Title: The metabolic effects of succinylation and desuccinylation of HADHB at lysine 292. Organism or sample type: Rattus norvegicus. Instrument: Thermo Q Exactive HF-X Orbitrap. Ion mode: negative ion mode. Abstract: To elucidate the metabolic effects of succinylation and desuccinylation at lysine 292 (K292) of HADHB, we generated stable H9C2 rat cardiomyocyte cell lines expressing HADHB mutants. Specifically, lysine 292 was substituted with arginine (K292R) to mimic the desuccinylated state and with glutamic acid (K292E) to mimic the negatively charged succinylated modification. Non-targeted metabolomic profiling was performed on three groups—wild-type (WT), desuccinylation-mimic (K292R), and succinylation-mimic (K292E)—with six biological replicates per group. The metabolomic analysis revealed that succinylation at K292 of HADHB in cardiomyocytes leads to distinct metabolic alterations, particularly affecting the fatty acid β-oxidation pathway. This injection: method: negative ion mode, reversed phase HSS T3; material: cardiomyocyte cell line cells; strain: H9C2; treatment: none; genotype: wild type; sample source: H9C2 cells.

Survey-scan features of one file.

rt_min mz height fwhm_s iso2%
3.56 297.2425 1.1e6 15 -
3.56 152.0342 9.5e5 33 -
3.57 199.0967 4.2e6 12 -
3.57 455.0873 2.5e6 14 -
3.57 82.0163 2.2e6 8 -
3.57 128.0527 1.7e6 11 -
3.57 305.7054 1.7e6 5 -
3.57 823.1649 1.3e6 5 -
3.57 388.0808 1.2e6 11 -
3.57 77.0305 1.1e6 12 -
3.58 206.0820 3.2e6 7 -
3.58 239.0769 2.7e6 281 -
3.58 130.0321 2.7e6 8 -
3.58 158.0598 2.0e6 10 -
3.58 681.2054 1.7e6 11 -
3.58 451.0251 1.1e6 6 -
3.58 115.0582 7.9e5 16 -
3.60 431.0402 1.8e6 18 -
3.60 198.0814 1.7e6 8 -
3.60 184.0972 1.3e6 5 -
3.60 255.0527 1.2e6 5 -
3.61 145.0861 3.4e6 8 -
3.61 493.0405 2.0e6 11 -
3.61 179.0701 9.7e5 7 -
3.61 132.0291 7.7e5 32 -
3.61 144.0736 7.7e5 14 -
3.61 215.0916 6.6e5 5 -
3.61 145.0608 6.6e5 5 -
3.62 409.0587 5.1e6 17 -
3.62 154.0913 3.7e6 8 -
3.62 302.5328 1.0e6 25 -
3.62 111.0803 9.9e5 19 -
3.62 203.0011 9.4e5 6 -
3.62 243.0613 9.2e5 36 -
3.62 410.5635 8.0e5 6 -
3.63 165.0545 5.1e6 8 -
3.63 236.0914 4.7e6 8 -
3.63 270.1167 2.3e6 12 -
3.63 157.0496 1.2e6 14 -
3.63 297.4431 1.0e6 22 -
